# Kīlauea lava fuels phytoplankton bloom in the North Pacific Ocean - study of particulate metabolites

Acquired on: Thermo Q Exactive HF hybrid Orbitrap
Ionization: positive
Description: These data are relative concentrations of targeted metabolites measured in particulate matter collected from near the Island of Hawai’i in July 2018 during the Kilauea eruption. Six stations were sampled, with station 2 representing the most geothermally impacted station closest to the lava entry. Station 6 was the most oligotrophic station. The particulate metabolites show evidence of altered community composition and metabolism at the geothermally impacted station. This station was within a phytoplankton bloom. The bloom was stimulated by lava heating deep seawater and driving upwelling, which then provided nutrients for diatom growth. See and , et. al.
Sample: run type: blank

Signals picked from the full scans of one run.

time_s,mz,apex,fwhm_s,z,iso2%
38,207.485,3.8e6,2,2,-
38,212.002,3.6e6,3,2,-
38,262.050,3.4e6,3,-,-
38,206.468,3.2e6,2,-,-
38,263.458,2.9e6,1,-,-
38,226.981,2.8e6,2,-,-
38,190.490,2.7e6,2,2,-
38,188.062,2.7e6,2,-,-
38,219.991,2.6e6,2,-,-
38,255.469,2.4e6,1,2,-
38,102.533,2.2e6,2,-,-
38,111.021,2.1e6,2,-,-
38,200.494,2.0e6,2,-,-
38,174.957,1.8e6,1,-,-
38,199.478,1.8e6,3,-,-
38,186.971,1.7e6,2,-,-
38,109.561,1.6e6,4,-,-
38,267.994,1.5e6,2,-,-
38,114.559,1.5e6,1,-,-
38,275.983,1.5e6,2,-,-
38,215.473,1.3e6,2,-,-
38,105.493,1.3e6,2,-,-
38,194.960,1.3e6,1,-,-
38,268.993,1.2e6,3,-,-
38,117.061,1.1e6,3,-,-
38,104.908,1.1e6,2,-,-
38,191.489,1.0e6,3,-,-
38,97.045,9.9e5,2,-,-
38,99.513,9.8e5,3,-,-
38,103.551,9.7e5,2,-,-
38,104.050,8.7e5,3,-,-
38,327.976,8.7e5,3,-,-
38,156.991,8.4e5,3,-,-
38,184.986,7.7e5,3,-,-
38,151.035,6.3e8,2,1,15
38,128.019,2.2e8,2,1,15
38,125.986,1.7e8,2,1,1
38,167.013,1.5e8,2,1,1
38,110.009,1.1e8,2,1,14
38,265.016,9.1e7,2,1,29
38,152.036,8.1e7,2,1,6
38,100.025,7.3e7,3,1,20
38,242.000,7.2e7,2,1,25
38,143.997,5.4e7,2,1,-
38,152.038,3.2e7,2,1,16
38,129.020,2.8e7,2,1,4
38,192.062,2.0e7,2,1,13
38,169.046,1.8e7,2,1,12
38,111.010,1.3e7,2,-,-
38,111.040,1.3e7,2,-,-
38,146.030,1.2e7,2,1,15
38,223.989,1.2e7,2,1,28
38,102.971,9.0e6,2,-,-
38,218.984,8.5e6,1,-,-
38,122.547,7.1e6,2,-,-
38,116.002,5.9e6,2,-,-
38,257.977,5.5e6,2,-,-
38,208.039,5.3e6,2,-,-
38,99.532,4.6e6,2,-,-
38,255.944,4.1e6,1,-,-
38,105.004,3.3e6,2,-,-
38,129.979,3.3e6,2,-,-
38,168.565,3.2e6,4,-,-
38,91.028,3.1e6,2,-,-
38,91.543,3.1e6,3,-,-
38,185.023,3.1e6,2,-,-
38,101.053,3.1e6,2,-,-
38,165.051,2.8e6,2,-,-
38,171.006,2.7e6,2,-,-
38,237.021,2.4e6,1,-,-
38,120.981,2.3e6,2,-,-
38,193.063,2.2e6,2,-,-
38,216.951,2.2e6,2,-,-
38,156.014,2.0e6,2,-,-
38,114.498,1.9e6,2,-,-
38,92.523,1.7e6,2,-,-
38,214.005,1.6e6,1,-,-
38,200.077,1.5e6,2,-,-
38,323.091,1.3e6,2,3,-
38,278.027,1.3e6,2,-,-
38,111.541,1.3e6,2,-,-
38,168.025,1.2e6,4,-,-
38,115.964,1.1e6,3,-,-
38,140.534,1.1e6,3,-,-
38,173.929,1.0e6,1,-,-
38,168.010,8.6e5,1,-,-
38,141.006,7.1e7,2,1,41
38,254.987,7.0e7,1,1,60
38,159.017,4.5e7,1,1,48
38,182.033,4.5e7,1,1,47
38,244.958,2.5e7,1,1,94
38,231.971,2.3e7,1,1,52
38,117.991,1.8e7,1,1,32
38,270.964,1.0e7,1,-,-
38,136.001,9.0e6,1,-,-
38,142.007,7.9e6,2,1,37
38,260.936,7.7e6,2,-,-
38,258.982,6.9e6,1,-,-
38,248.953,6.8e6,1,-,-
38,183.034,6.1e6,1,-,-
38,247.949,6.0e6,1,-,-
38,160.018,5.0e6,2,-,-
38,262.933,5.0e6,2,-,-
38,272.962,4.9e6,1,1,-
38,229.938,3.8e6,1,-,-
38,137.998,3.4e6,1,-,-
38,156.984,3.3e6,2,-,-
38,237.920,2.8e6,1,-,-
38,249.946,2.3e6,1,-,-
38,239.917,2.3e6,1,-,-
38,170.047,2.2e6,2,-,-
38,245.915,2.0e6,1,-,-
38,185.031,1.9e6,1,-,-
38,186.028,1.9e6,1,-,-
38,163.012,1.8e6,1,-,-
38,115.958,1.4e6,2,-,-
38,174.995,9.6e5,1,-,-
39,198.965,2.5e6,2,-,-
39,157.939,2.4e6,1,-,-
39,200.962,2.2e6,2,-,-
39,173.916,2.0e6,2,-,-
39,175.949,1.8e6,2,-,-
39,159.936,1.7e6,1,-,-
39,183.945,1.7e6,2,-,-
39,200.877,1.4e6,2,-,-
39,177.946,1.4e6,2,-,-
39,184.899,1.4e6,2,-,-
39,175.913,1.2e6,2,-,-
39,167.967,1.2e6,2,-,-
39,398.734,1.1e6,1,-,-
39,214.943,1.1e6,2,-,-
39,186.897,8.4e5,2,-,-
39,292.785,8.4e6,2,1,72
39,234.826,5.0e6,2,1,57
39,290.788,4.7e6,2,1,-
39,232.829,3.2e6,2,-,-
39,250.804,3.0e6,2,-,-
39,176.868,2.9e6,2,-,-
39,302.814,2.7e6,2,-,-
39,275.853,2.5e6,2,-,-
39,174.871,2.4e6,2,-,-
39,217.894,2.4e6,2,-,-
39,248.807,2.3e6,2,-,-
39,296.779,2.1e6,2,-,-
39,366.722,2.0e6,2,-,-
39,215.897,2.0e6,2,-,-
39,310.760,2.0e6,2,-,-
39,190.848,1.9e6,2,-,-
39,300.817,1.8e6,2,-,-
39,306.765,1.8e6,2,-,-
39,273.856,1.6e6,2,-,-
39,252.801,1.6e6,2,-,-
39,192.845,1.6e6,2,-,-
39,277.850,1.4e6,2,-,-
39,194.878,1.3e6,2,-,-
39,233.872,1.3e6,2,-,-
39,242.858,1.2e6,3,-,-
39,291.830,1.2e6,2,-,-
39,192.881,1.1e6,2,-,-
39,358.775,1.1e6,2,-,-
39,318.791,1.0e6,2,-,-
39,219.891,1.0e6,2,-,-
39,178.865,1.0e6,2,-,-
39,252.837,1.0e6,2,-,-
39,289.833,9.9e5,2,-,-
39,396.737,9.9e5,1,-,-
39,202.874,8.1e5,2,-,-
39,210.856,7.2e5,2,-,-
39,250.840,7.0e5,2,-,-
39,350.743,7.4e6,2,1,86
39,408.702,4.4e6,2,1,102
39,526.617,4.1e6,2,1,76
39,348.746,3.6e6,2,1,-
39,468.658,3.6e6,2,1,63
39,466.661,3.1e6,2,-,-
39,308.763,3.0e6,2,-,-
39,354.738,2.9e6,2,-,-
39,524.620,2.9e6,2,-,-
39,412.696,2.3e6,2,-,-
39,584.575,2.1e6,2,-,-
39,700.493,1.9e6,2,-,-
39,418.731,1.9e6,2,-,-
39,360.772,1.9e6,3,-,-
39,424.680,1.9e6,2,-,-
39,542.594,1.8e6,2,-,-
39,586.572,1.8e6,2,-,-
39,644.531,1.8e6,2,-,-
39,642.534,1.8e6,2,-,-
39,530.611,1.8e6,2,-,-
39,406.705,1.7e6,2,-,-
39,368.719,1.7e6,2,-,-
39,420.728,1.6e6,2,-,-
39,426.677,1.6e6,2,-,-
39,304.811,1.5e6,2,-,-
39,484.635,1.5e6,2,-,-
39,704.487,1.5e6,2,-,-
39,482.639,1.5e6,2,-,-
39,362.769,1.3e6,2,-,-
39,544.591,1.2e6,2,-,-
39,392.717,1.2e6,2,-,-
